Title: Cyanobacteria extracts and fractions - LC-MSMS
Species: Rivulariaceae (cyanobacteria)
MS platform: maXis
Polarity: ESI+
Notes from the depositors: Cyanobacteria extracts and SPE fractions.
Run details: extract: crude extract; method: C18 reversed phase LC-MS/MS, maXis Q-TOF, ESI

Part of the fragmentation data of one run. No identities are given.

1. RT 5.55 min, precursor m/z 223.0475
vs > 50 %: 190.983,207.015,208.995 | m 5–20 %: 73.016,151.003,169.015,191.982,208.017,209.997,210.992

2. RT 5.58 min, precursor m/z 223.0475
vs > 50 %: 190.983,207.016,208.995 | m 5–20 %: 151.003,169.015,191.983,208.016,209.995,210.992 | w ≤ 5 %: 192.980

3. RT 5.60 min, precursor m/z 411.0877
vs > 50 %: 411.088 | m 5–20 %: 111.054 | w ≤ 5 %: 131.060,149.037,159.093,183.099,184.117,225.048,238.161,307.147

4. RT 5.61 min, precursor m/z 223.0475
vs > 50 %: 190.982,207.015,208.995 | m 5–20 %: 73.017,91.027,191.986,192.978,208.013,209.997,210.990

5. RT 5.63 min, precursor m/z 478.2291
vs > 50 %: 478.229 | m 5–20 %: 250.164,410.222 | w ≤ 5 %: 97.001,178.067,194.983,200.049,233.062,278.198,388.240

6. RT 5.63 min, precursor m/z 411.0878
vs > 50 %: 411.086 | m 5–20 %: 107.061,145.078,307.148,339.145,341.198,409.234 | w ≤ 5 %: 105.041,121.076,289.135

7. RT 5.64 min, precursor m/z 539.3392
vs > 50 %: 289.136,307.147 | m 5–20 %: 290.139,308.151,325.158 | w ≤ 5 %: 291.142,309.150,326.162

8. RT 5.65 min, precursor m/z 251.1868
vs > 50 %: 81.040,93.042,95.058 | s 20–50 %: 67.022,79.025,107.060,109.075,121.076,131.062,135.094

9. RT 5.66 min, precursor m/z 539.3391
vs > 50 %: 289.136,307.147 | m 5–20 %: 290.139,308.151,325.159 | w ≤ 5 %: 309.153,326.162

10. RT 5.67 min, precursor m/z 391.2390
vs > 50 %: 225.027 | s 20–50 %: 207.016,223.047,226.027,299.051 | m 5–20 %: 149.023,167.036,227.024,281.039,300.051

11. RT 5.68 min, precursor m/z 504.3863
vs > 50 %: 504.386 | s 20–50 %: 104.080 | m 5–20 %: 132.079 | w ≤ 5 %: 105.085,133.083,236.135,252.130,307.153,474.163,501.399

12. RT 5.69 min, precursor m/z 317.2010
vs > 50 %: 95.058,105.044,125.036,145.079,153.034,167.051,168.058,182.076,317.201 | s 20–50 %: 107.059

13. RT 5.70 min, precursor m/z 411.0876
vs > 50 %: 120.940,122.938,123.056 | s 20–50 %: 93.042,145.079,173.113,251.106,409.237,411.090 | m 5–20 %: 162.072

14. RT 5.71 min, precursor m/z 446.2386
vs > 50 %: 446.238 | w ≤ 5 %: 443.319

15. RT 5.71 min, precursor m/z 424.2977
vs > 50 %: 168.037,169.021,424.297 | s 20–50 %: 171.019,186.049,324.317 | m 5–20 %: 170.029,188.048,364.276,392.228

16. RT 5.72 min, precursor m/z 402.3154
vs > 50 %: 264.256,282.268 | s 20–50 %: 225.028,265.248,283.270,299.050,334.226,342.291 | m 5–20 %: 300.282,324.283

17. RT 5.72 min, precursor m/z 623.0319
vs > 50 %: 540.004,623.032 | s 20–50 %: 477.986,558.015 | m 5–20 %: 393.963,413.970,415.965,455.983,475.991,541.007

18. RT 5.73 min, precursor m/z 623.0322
vs > 50 %: 540.004,623.032 | s 20–50 %: 393.965,475.991,477.986,558.016 | m 5–20 %: 331.945,413.971,415.967,455.982

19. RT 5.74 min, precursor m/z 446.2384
vs > 50 %: 446.237 | s 20–50 %: 443.330 | m 5–20 %: 121.076,133.079,307.149,444.271,444.334 | w ≤ 5 %: 105.044,187.092,208.100

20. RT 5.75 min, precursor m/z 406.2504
vs > 50 %: 406.251 | s 20–50 %: 334.226 | m 5–20 %: 316.214,335.228 | w ≤ 5 %: 145.079,210.057,223.050,225.026,336.232,403.309

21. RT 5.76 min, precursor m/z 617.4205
vs > 50 %: 109.075,540.005 | s 20–50 %: 135.057,147.058,157.080,167.086,477.985,558.015 | m 5–20 %: 119.060,145.079

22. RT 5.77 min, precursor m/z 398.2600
vs > 50 %: 285.171,398.262 | m 5–20 %: 264.256,282.268,286.175 | w ≤ 5 %: 81.042,86.068,265.241,357.191,396.284

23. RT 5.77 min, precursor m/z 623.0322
vs > 50 %: 540.004,623.032 | s 20–50 %: 477.986,558.016 | m 5–20 %: 393.963,413.971,415.967,455.983,475.989,541.008

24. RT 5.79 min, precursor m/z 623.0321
vs > 50 %: 540.004,623.032 | s 20–50 %: 477.986,558.016 | m 5–20 %: 331.945,393.964,413.972,415.966,455.984,475.990

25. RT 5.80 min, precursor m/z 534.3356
vs > 50 %: 534.335 | s 20–50 %: 531.386 | m 5–20 %: 532.388 | w ≤ 5 %: 89.031,133.063,144.056,177.092,531.333,531.826,532.330

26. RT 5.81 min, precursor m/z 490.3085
vs > 50 %: 490.308 | m 5–20 %: 487.356,488.359 | w ≤ 5 %: 89.031,133.063,177.092,487.300,487.799,488.311

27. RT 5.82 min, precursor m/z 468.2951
vs > 50 %: 468.294 | m 5–20 %: 465.286 | w ≤ 5 %: 89.031,133.063,177.092,377.208,465.787,466.287

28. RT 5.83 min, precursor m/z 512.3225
vs > 50 %: 512.322 | s 20–50 %: 452.371 | m 5–20 %: 116.046,158.060,434.355,453.373,509.315 | w ≤ 5 %: 341.293,435.363,446.276

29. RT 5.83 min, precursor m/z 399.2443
vs > 50 %: 399.245 | s 20–50 %: 264.258,282.265,397.287 | m 5–20 %: 121.077,145.002,159.094,233.056,285.172,357.194

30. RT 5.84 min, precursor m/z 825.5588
vs > 50 %: 825.559

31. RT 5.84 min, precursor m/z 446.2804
vs > 50 %: 443.330,446.280 | s 20–50 %: 444.332 | m 5–20 %: 443.272 | w ≤ 5 %: 89.032,133.062,333.181,421.258,443.775,444.276

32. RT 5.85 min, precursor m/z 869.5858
vs > 50 %: 869.586 | w ≤ 5 %: 494.263,495.268,496.258

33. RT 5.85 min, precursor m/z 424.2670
vs > 50 %: 424.267 | m 5–20 %: 421.259,421.761 | w ≤ 5 %: 89.031,133.062,233.057,251.072,277.085,399.248,422.261

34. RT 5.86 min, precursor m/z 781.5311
vs > 50 %: 781.532

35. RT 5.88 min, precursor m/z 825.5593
vs > 50 %: 825.560 | w ≤ 5 %: 187.102,380.300,693.478,709.437,710.451,737.503,777.433,822.613,823.605

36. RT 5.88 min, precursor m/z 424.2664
vs > 50 %: 424.265 | s 20–50 %: 343.218,386.065,421.253,421.757 | m 5–20 %: 133.061,344.211,364.277,367.177,373.220

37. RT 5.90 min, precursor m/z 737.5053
vs > 50 %: 737.504 | w ≤ 5 %: 361.228,399.245,400.247

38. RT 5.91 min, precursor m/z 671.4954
vs > 50 %: 605.423 | s 20–50 %: 89.031,133.062,606.428 | m 5–20 %: 134.066,177.096,355.277,371.212,622.389,669.413

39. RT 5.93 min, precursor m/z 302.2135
vs > 50 %: 302.214 | s 20–50 %: 102.064 | m 5–20 %: 109.075,182.171,218.151 | w ≤ 5 %: 81.040,85.036,95.058,123.092,220.149

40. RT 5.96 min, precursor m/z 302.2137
vs > 50 %: 102.064,302.214 | m 5–20 %: 81.040,95.058,109.075,182.171,218.151,220.148 | w ≤ 5 %: 85.036,103.067

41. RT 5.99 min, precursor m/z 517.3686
vs > 50 %: 517.369 | w ≤ 5 %: 104.081,105.044,384.263,458.317,476.331,514.360,514.406,515.357,515.405

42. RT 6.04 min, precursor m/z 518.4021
vs > 50 %: 518.402 | s 20–50 %: 104.081 | m 5–20 %: 132.078 | w ≤ 5 %: 86.066,105.085,133.079,252.128,309.165,515.332,516.416

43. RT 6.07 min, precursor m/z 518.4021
vs > 50 %: 518.402 | s 20–50 %: 104.080 | m 5–20 %: 132.077,223.047,225.026,281.041,299.054 | w ≤ 5 %: 133.080,515.366,516.417

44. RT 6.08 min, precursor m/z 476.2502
vs > 50 %: 476.251 | s 20–50 %: 473.342,474.412 | m 5–20 %: 148.053,278.197,408.243,440.273,474.346 | w ≤ 5 %: 163.054,321.169

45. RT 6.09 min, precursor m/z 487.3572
vs > 50 %: 487.357 | w ≤ 5 %: 119.061,285.173,374.277,411.322,416.288,421.315,442.347,485.317

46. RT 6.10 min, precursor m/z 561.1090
vs > 50 %: 561.109 | s 20–50 %: 383.323 | m 5–20 %: 291.152,309.163 | w ≤ 5 %: 325.137,327.178,384.328,450.424,526.337,559.120

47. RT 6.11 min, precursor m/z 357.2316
vs > 50 %: 355.273 | m 5–20 %: 116.027,316.217,357.232 | w ≤ 5 %: 131.062,145.079,172.096,173.110,286.239,303.175

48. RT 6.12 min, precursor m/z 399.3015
vs > 50 %: 399.301 | w ≤ 5 %: 95.059,229.128,230.134,303.168,309.162,315.151,359.216,396.280,397.291

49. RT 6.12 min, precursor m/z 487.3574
vs > 50 %: 487.358 | w ≤ 5 %: 169.031,312.219,321.185,416.287,442.341,443.344,484.340,484.403,485.317

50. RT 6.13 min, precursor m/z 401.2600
vs > 50 %: 399.302 | s 20–50 %: 401.260 | m 5–20 %: 359.211 | w ≤ 5 %: 105.042,115.936,133.078,285.162,303.176,360.215,399.205

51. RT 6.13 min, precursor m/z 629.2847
vs > 50 %: 547.359,627.287,629.285 | m 5–20 %: 548.363,627.368 | w ≤ 5 %: 127.088,149.075,165.107,497.304,549.365

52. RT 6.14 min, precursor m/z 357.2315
vs > 50 %: 355.272 | m 5–20 %: 303.172,304.176,316.216 | w ≤ 5 %: 131.062,159.095,285.160,288.253,355.177,357.228

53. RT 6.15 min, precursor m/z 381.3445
vs > 50 %: 352.350 | m 5–20 %: 81.040,119.061,131.063,133.077,145.079,159.096,173.117,315.172,320.323

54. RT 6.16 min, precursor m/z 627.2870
vs > 50 %: 547.359,627.287 | s 20–50 %: 548.363 | w ≤ 5 %: 127.088,149.074,155.086,165.108,193.141,549.366,624.034

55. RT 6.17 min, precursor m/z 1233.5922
vs > 50 %: 627.287,629.285 | s 20–50 %: 628.290,630.289 | m 5–20 %: 631.291 | w ≤ 5 %: 547.358,632.290

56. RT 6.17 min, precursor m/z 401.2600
vs > 50 %: 399.301 | s 20–50 %: 401.260 | m 5–20 %: 359.209,399.257 | w ≤ 5 %: 107.060,133.078,143.061,173.108,194.916,398.353

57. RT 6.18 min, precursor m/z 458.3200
vs > 50 %: 458.320 | w ≤ 5 %: 428.311,456.388

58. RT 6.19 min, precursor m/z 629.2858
vs > 50 %: 547.359,627.287,629.285 | s 20–50 %: 548.363 | w ≤ 5 %: 149.074,163.091,311.246,319.218,549.365,627.379

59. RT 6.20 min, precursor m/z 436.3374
vs > 50 %: 166.102 | s 20–50 %: 149.076 | m 5–20 %: 105.043,123.056,131.062,148.090,167.084,167.106,372.282,404.312

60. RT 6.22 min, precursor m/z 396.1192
vs > 50 %: 123.056,187.034 | s 20–50 %: 127.007,151.054,159.036,174.086,223.013 | m 5–20 %: 88.987,111.019,225.011

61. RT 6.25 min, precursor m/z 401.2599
vs > 50 %: 341.168,399.301,401.260 | s 20–50 %: 342.174 | m 5–20 %: 123.056,131.062,343.177,359.209,398.359,399.370

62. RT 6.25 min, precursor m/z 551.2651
vs > 50 %: 551.265 | s 20–50 %: 533.277 | m 5–20 %: 521.254,523.265,534.277,548.353 | w ≤ 5 %: 478.200,522.253,535.273,549.246

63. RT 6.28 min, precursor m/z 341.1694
vs > 50 %: 341.169 | m 5–20 %: 119.059,157.080 | w ≤ 5 %: 133.079,145.078,171.098,183.015,211.049,223.049,259.120

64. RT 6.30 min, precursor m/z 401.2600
vs > 50 %: 399.300,401.259 | s 20–50 %: 341.170,359.212 | m 5–20 %: 277.128,317.171,360.212 | w ≤ 5 %: 247.115,335.177,399.205

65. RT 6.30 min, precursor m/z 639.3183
vs > 50 %: 597.271,639.318 | s 20–50 %: 341.169,535.268,598.273 | m 5–20 %: 533.252,534.256,536.272,551.263,637.282

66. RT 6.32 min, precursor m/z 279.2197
vs > 50 %: 81.040,95.057 | s 20–50 %: 67.023,79.024,107.059,109.075 | m 5–20 %: 93.042,121.076,123.093,131.062

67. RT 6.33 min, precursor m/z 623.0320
vs > 50 %: 540.004,623.032 | s 20–50 %: 477.986,558.016 | m 5–20 %: 341.170,393.964,413.971,455.984,475.989,541.008

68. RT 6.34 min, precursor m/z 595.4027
vs > 50 %: 317.169,335.182,484.413,551.263 | s 20–50 %: 318.173,485.413,552.268,553.278,563.229,593.284

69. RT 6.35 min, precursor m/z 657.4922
vs > 50 %: 657.492 | m 5–20 %: 655.474 | w ≤ 5 %: 317.170,335.184,481.418,497.305,611.451,654.399,655.275,655.398

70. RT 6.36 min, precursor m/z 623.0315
vs > 50 %: 540.004,623.032 | s 20–50 %: 477.987,558.016 | m 5–20 %: 331.945,393.965,413.973,415.966,455.982,475.990

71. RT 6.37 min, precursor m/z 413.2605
vs > 50 %: 413.260 | w ≤ 5 %: 93.041,105.043,123.092,135.092,159.094,252.025,317.168,335.179,411.363

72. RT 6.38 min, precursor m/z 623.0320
vs > 50 %: 540.004,623.032 | s 20–50 %: 477.985,558.015 | m 5–20 %: 393.964,415.967,455.983,475.990,541.006,621.401

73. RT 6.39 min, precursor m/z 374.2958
vs > 50 %: 285.997,372.243,374.296 | s 20–50 %: 267.986,286.995,317.168,335.182 | m 5–20 %: 73.016,285.000,300.052

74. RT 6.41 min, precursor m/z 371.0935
vs > 50 %: 266.986,284.998 | s 20–50 %: 73.016,268.967,299.050 | m 5–20 %: 267.986,281.038,283.019,285.998,286.995

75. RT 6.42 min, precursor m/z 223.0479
vs > 50 %: 190.983,207.015,208.995 | m 5–20 %: 151.002,169.015,191.984,192.980,208.016,209.996,210.992

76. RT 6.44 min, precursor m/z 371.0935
vs > 50 %: 266.986,284.998 | s 20–50 %: 73.016,268.966,285.998,299.051 | m 5–20 %: 267.988,281.039,283.021,286.994

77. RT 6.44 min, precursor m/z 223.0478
vs > 50 %: 190.983,207.015,208.995 | m 5–20 %: 169.015,191.982,192.980,208.015,209.996,210.991 | w ≤ 5 %: 151.002

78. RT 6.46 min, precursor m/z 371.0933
vs > 50 %: 284.998 | s 20–50 %: 73.015,266.988,268.968,281.040,285.997,299.051 | m 5–20 %: 283.022,286.997,300.052

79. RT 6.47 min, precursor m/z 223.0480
vs > 50 %: 190.983,207.015,208.995 | m 5–20 %: 73.017,169.015,192.983,196.958,208.015,209.995,210.992

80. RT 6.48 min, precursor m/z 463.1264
vs > 50 %: 223.048,225.028,299.051 | s 20–50 %: 207.015,226.028,281.039,300.052 | m 5–20 %: 224.049,284.998,301.048

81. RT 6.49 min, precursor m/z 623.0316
vs > 50 %: 540.004,623.032 | s 20–50 %: 477.985,558.014 | m 5–20 %: 393.964,413.971,415.966,455.984,475.990,541.008

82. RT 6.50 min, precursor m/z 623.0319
vs > 50 %: 540.004,623.031 | s 20–50 %: 477.986,558.015 | m 5–20 %: 393.964,413.971,415.967,455.983,475.991,541.006

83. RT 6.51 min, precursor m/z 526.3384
vs > 50 %: 526.338 | w ≤ 5 %: 133.063,177.094,248.223,293.167,311.181,329.190,523.327,523.828,524.340

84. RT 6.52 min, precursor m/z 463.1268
vs > 50 %: 223.048,225.028,299.051 | s 20–50 %: 281.039,300.052 | m 5–20 %: 207.016,224.049,226.029,284.999,301.048

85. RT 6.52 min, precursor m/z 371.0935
vs > 50 %: 266.986,284.998 | s 20–50 %: 73.015,91.029,268.965,283.020,285.996,299.055,329.187,369.289

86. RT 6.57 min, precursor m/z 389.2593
vs > 50 %: 389.258 | s 20–50 %: 266.271 | m 5–20 %: 223.048,225.026,267.273,284.283,299.051,326.298,347.212,354.362

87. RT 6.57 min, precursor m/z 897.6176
vs > 50 %: 897.617 | w ≤ 5 %: 344.232

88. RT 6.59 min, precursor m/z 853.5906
vs > 50 %: 853.591

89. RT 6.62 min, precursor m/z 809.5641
vs > 50 %: 809.564 | w ≤ 5 %: 429.844,431.840,671.510,672.517,806.630

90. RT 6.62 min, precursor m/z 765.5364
vs > 50 %: 765.537

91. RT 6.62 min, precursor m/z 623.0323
vs > 50 %: 540.004,623.031 | s 20–50 %: 477.985,558.015 | m 5–20 %: 331.944,393.964,413.970,455.983,475.989,541.006

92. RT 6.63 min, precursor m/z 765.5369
vs > 50 %: 765.537

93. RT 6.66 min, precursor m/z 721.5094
vs > 50 %: 721.510

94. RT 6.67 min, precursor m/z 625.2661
vs > 50 %: 622.029 | s 20–50 %: 623.032 | m 5–20 %: 477.985,538.255,540.004,565.244,625.266 | w ≤ 5 %: 475.241,539.259,566.248

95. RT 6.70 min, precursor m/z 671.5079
vs > 50 %: 671.508 | m 5–20 %: 669.416 | w ≤ 5 %: 133.064,343.186,345.229,349.202,367.187,509.450,669.360,669.486

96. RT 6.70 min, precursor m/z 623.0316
vs > 50 %: 540.004,623.031 | s 20–50 %: 477.985,558.016 | m 5–20 %: 393.963,413.971,415.966,455.983,475.991,541.008

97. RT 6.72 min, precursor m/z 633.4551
vs > 50 %: 633.455 | m 5–20 %: 544.209 | w ≤ 5 %: 516.214,545.213,546.224,548.204,549.208,550.220,575.226,631.418

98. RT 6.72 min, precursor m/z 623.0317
vs > 50 %: 540.004,623.032 | s 20–50 %: 477.985,558.016 | m 5–20 %: 393.964,413.971,415.967,455.983,475.990,541.006

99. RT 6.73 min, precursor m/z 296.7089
vs > 50 %: 155.133,275.703 | s 20–50 %: 197.147,276.204 | m 5–20 %: 108.055,142.045,156.137,265.160,276.702,283.020

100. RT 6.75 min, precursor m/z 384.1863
vs > 50 %: 354.364 | s 20–50 %: 322.336 | m 5–20 %: 121.078,133.080,155.063,266.271,298.300,323.170,355.369,382.271

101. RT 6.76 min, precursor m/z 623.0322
vs > 50 %: 540.004,623.032 | s 20–50 %: 477.985,558.015 | m 5–20 %: 393.963,413.971,415.966,455.983,475.990,541.007

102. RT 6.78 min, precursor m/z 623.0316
vs > 50 %: 540.004,623.032 | s 20–50 %: 477.986,558.015 | m 5–20 %: 393.963,413.971,415.968,455.982,475.990,541.006

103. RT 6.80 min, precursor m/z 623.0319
vs > 50 %: 540.004,623.032 | s 20–50 %: 477.986,558.015 | m 5–20 %: 393.964,413.969,415.966,455.984,475.990,541.006

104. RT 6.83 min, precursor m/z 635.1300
vs > 50 %: 635.130 | w ≤ 5 %: 165.107,355.063,356.064,357.060,617.119,618.119,619.125,633.152,633.455

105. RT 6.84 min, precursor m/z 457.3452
vs > 50 %: 457.346 | m 5–20 %: 454.492 | w ≤ 5 %: 95.058,97.073,109.004,109.075,145.081,288.127,454.336,455.500

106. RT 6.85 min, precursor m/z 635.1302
vs > 50 %: 635.129 | w ≤ 5 %: 356.057,357.058,551.267,617.113,618.122,631.420,632.418,632.488,633.454

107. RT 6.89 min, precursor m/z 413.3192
vs > 50 %: 413.318 | m 5–20 %: 119.062,145.079,147.095,157.081,173.077,191.089,411.322 | w ≤ 5 %: 105.044,380.379

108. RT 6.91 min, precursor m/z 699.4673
vs > 50 %: 699.468 | m 5–20 %: 443.221 | w ≤ 5 %: 383.249,444.221,497.304,498.311,585.266,649.269,667.273,697.407

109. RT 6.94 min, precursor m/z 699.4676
vs > 50 %: 699.467 | m 5–20 %: 383.249,443.220,497.306,628.485 | w ≤ 5 %: 384.252,444.224,498.306,629.484,697.463

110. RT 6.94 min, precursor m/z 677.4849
vs > 50 %: 259.177,313.264,497.418 | s 20–50 %: 239.223 | m 5–20 %: 149.111,241.166,260.180,314.267,359.248,498.422

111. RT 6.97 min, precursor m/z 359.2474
vs > 50 %: 359.247 | m 5–20 %: 122.954,145.081,159.095,317.199,318.203 | w ≤ 5 %: 154.980,164.984,209.043,357.199

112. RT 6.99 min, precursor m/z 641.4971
vs > 50 %: 641.497 | m 5–20 %: 551.261,552.271,639.281 | w ≤ 5 %: 493.255,537.249,553.275,579.261,607.254,638.270

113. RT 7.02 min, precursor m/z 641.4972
vs > 50 %: 641.497 | s 20–50 %: 551.261,552.269,639.278 | m 5–20 %: 492.243,550.259,553.271,638.268 | w ≤ 5 %: 502.225,564.230

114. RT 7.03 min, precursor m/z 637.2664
vs > 50 %: 550.256 | s 20–50 %: 551.260,637.266 | m 5–20 %: 491.241,492.245,500.219,501.224,552.268,563.230,635.249

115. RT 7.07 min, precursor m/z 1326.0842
vs > 50 %: 487.469 | s 20–50 %: 433.436,451.447,488.472 | m 5–20 %: 415.425,434.440,452.450,469.458,489.476,663.541

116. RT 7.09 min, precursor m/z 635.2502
vs > 50 %: 546.224,548.240,635.250 | s 20–50 %: 498.200,499.209,500.216,547.228,549.243,633.234 | m 5–20 %: 497.194

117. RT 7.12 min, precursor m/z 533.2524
vs > 50 %: 515.242,533.253 | s 20–50 %: 507.273 | m 5–20 %: 355.061,435.250,447.214,505.257,506.230,508.276,516.245

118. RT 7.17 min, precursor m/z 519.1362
vs > 50 %: 299.051 | s 20–50 %: 149.023,167.036,281.039,300.051,344.968 | m 5–20 %: 147.044,225.028,301.049,415.031
